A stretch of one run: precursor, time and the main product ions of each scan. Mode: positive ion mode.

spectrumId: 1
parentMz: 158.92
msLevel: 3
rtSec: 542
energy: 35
masses: [96.915, 114.931]
heights: [100, 38]

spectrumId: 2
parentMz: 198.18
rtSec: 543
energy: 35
masses: [179.995, 96.920, 156.941, 83.032, 124.897, 120.989, 163.093, 110.844, 85.002, 128.073, 93.088, 139.049, 78.974, 81.024, 181.182, 114.096]
heights: [100, 95, 87, 83, 50, 45, 43, 31, 31, 27, 22, 20, 16, 14, 9, 8]

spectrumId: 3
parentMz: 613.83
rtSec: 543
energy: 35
masses: [605.501, 482.019, 576.027, 567.997, 602.932, 567.117, 596.590]
heights: [100, 48, 41, 33, 25, 15, 8]

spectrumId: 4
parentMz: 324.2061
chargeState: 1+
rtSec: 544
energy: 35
masses: [269.266, 268.232, 288.881, 307.206, 270.976, 235.187]
heights: [100, 32, 10, 3, 3, 2]

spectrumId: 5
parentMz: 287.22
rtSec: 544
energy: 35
masses: [269.222, 245.993, 111.007, 175.025, 224.947, 241.137, 278.793, 281.312, 223.924, 217.022, 124.904, 210.870, 191.172, 216.057, 159.035, 129.066, 228.990, 260.097, 270.138, 223.068, 215.183]
heights: [100, 51, 45, 41, 36, 35, 31, 20, 20, 17, 15, 15, 14, 14, 11, 11, 10, 10, 9, 8, 7]

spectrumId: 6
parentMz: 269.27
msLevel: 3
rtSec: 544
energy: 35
masses: [213.101, 212.103, 253.301]
heights: [100, 32, 10]

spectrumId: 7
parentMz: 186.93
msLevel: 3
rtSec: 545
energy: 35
masses: [145.903, 142.875, 114.799, 124.790, 136.040, 141.308, 129.082, 163.773, 172.156]
heights: [100, 41, 37, 33, 3, 3, 2, 2, 2]

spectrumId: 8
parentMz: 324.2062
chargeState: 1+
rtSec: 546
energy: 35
masses: [269.254, 268.106, 288.960, 288.221, 213.172, 270.976]
heights: [100, 31, 6, 4, 4, 3]

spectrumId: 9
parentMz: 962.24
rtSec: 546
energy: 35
masses: [953.694, 614.728, 676.569]
heights: [100, 19, 15]

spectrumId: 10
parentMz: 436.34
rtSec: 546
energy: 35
masses: [390.925, 241.875, 377.319]
heights: [100, 11, 9]

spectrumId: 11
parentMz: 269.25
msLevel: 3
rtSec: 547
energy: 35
masses: [213.101, 212.219, 253.269, 252.143, 185.098]
heights: [100, 27, 5, 3, 3]

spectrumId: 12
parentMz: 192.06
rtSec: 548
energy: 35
masses: [151.074, 183.033, 163.994, 119.004]
heights: [100, 74, 39, 13]

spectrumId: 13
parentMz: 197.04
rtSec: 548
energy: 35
masses: [150.986, 178.961, 169.093, 185.168, 155.985, 175.962, 96.904, 135.051, 119.144, 154.830, 99.056, 126.974, 141.109, 109.057, 161.129, 123.009]
heights: [100, 69, 31, 23, 21, 17, 7, 7, 5, 4, 4, 3, 3, 3, 2, 2]

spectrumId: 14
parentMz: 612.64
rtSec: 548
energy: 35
masses: [596.218, 571.733]
heights: [100, 34]

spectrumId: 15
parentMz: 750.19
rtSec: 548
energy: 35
masses: [741.184, 736.898, 703.979, 722.807]
heights: [100, 44, 27, 19]

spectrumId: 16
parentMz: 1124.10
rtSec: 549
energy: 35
masses: [778.240, 992.114]
heights: [100, 70]

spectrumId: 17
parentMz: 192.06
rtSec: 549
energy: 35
masses: [150.885, 164.007, 183.085, 156.012, 168.993]
heights: [100, 88, 75, 41, 31]

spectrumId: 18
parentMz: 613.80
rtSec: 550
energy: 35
masses: [567.903, 522.694, 238.213]
heights: [100, 64, 49]

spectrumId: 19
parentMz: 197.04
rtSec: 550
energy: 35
masses: [150.809, 153.104, 132.863, 175.917, 179.094, 169.063, 140.178]
heights: [100, 15, 10, 10, 8, 6, 5]

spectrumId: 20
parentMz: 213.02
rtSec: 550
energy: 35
masses: [166.843, 195.115, 192.179, 171.798, 183.164, 139.134, 149.031, 193.807, 54.956, 154.898, 110.017, 87.938, 99.013]
heights: [100, 49, 14, 10, 10, 6, 6, 5, 4, 3, 2, 2, 2]

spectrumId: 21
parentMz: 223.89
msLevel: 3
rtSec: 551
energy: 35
masses: [182.916, 200.869]
heights: [100, 17]

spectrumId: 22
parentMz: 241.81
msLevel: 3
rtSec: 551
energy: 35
masses: [223.975]
heights: [100]

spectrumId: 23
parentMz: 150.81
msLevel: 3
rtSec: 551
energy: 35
masses: [109.946, 122.992, 128.166]
heights: [100, 3, 3]

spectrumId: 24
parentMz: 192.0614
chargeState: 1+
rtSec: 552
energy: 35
masses: [156.095, 163.914, 150.892, 174.150, 136.103, 183.012, 168.904, 146.964, 183.829, 121.017]
heights: [100, 100, 80, 50, 44, 30, 19, 11, 10, 9]

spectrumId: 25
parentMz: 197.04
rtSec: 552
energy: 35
masses: [150.918, 179.038, 168.876, 185.169, 113.024, 156.050]
heights: [100, 15, 3, 3, 2, 2]

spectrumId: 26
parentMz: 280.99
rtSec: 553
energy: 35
masses: [239.855, 263.246, 235.060]
heights: [100, 7, 3]

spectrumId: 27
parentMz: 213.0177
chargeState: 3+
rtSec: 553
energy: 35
masses: [166.785, 195.051, 171.616, 251.255, 251.916, 168.931, 177.199, 207.555, 190.069, 269.139, 115.989, 255.399, 182.999, 184.439, 154.927, 149.124, 271.299, 383.545]
heights: [100, 15, 14, 9, 6, 5, 5, 4, 4, 4, 3, 3, 3, 3, 3, 3, 3, 3]

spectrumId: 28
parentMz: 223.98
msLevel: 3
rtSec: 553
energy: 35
masses: [182.901, 200.814]
heights: [100, 20]

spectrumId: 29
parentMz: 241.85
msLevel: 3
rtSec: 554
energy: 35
masses: [224.085]
heights: [100]

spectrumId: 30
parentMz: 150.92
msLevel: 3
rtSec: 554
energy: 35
masses: [109.904, 127.785]
heights: [100, 4]

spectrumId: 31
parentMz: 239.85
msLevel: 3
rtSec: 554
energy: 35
masses: [198.960, 216.857]
heights: [100, 8]

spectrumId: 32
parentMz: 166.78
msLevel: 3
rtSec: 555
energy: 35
masses: [125.873, 148.984]
heights: [100, 6]

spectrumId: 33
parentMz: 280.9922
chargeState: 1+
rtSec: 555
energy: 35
masses: [239.811, 263.110, 257.137, 253.062, 260.178, 265.198]
heights: [100, 7, 5, 4, 3, 3]

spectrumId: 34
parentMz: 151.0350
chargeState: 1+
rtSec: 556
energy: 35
masses: [109.863, 130.347, 127.820]
heights: [100, 7, 6]

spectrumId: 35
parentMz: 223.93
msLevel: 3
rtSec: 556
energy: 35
masses: [182.911, 200.815]
heights: [100, 21]

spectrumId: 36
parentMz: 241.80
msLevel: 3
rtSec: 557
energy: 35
masses: [223.907]
heights: [100]

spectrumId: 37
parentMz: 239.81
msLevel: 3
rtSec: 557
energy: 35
masses: [198.960, 216.845]
heights: [100, 16]

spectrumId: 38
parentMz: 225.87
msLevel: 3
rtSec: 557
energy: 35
masses: [184.939, 202.948, 183.823]
heights: [100, 20, 2]

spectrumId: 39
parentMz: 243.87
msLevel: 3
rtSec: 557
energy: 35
masses: [225.959]
heights: [100]

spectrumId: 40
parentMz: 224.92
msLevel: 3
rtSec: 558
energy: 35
masses: [183.876, 201.902, 183.016, 200.991]
heights: [100, 20, 11, 3]

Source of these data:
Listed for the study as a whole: food metagenome, blank sample
Acquired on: LTQ-FT (Thermo Fisher Scientific)
Run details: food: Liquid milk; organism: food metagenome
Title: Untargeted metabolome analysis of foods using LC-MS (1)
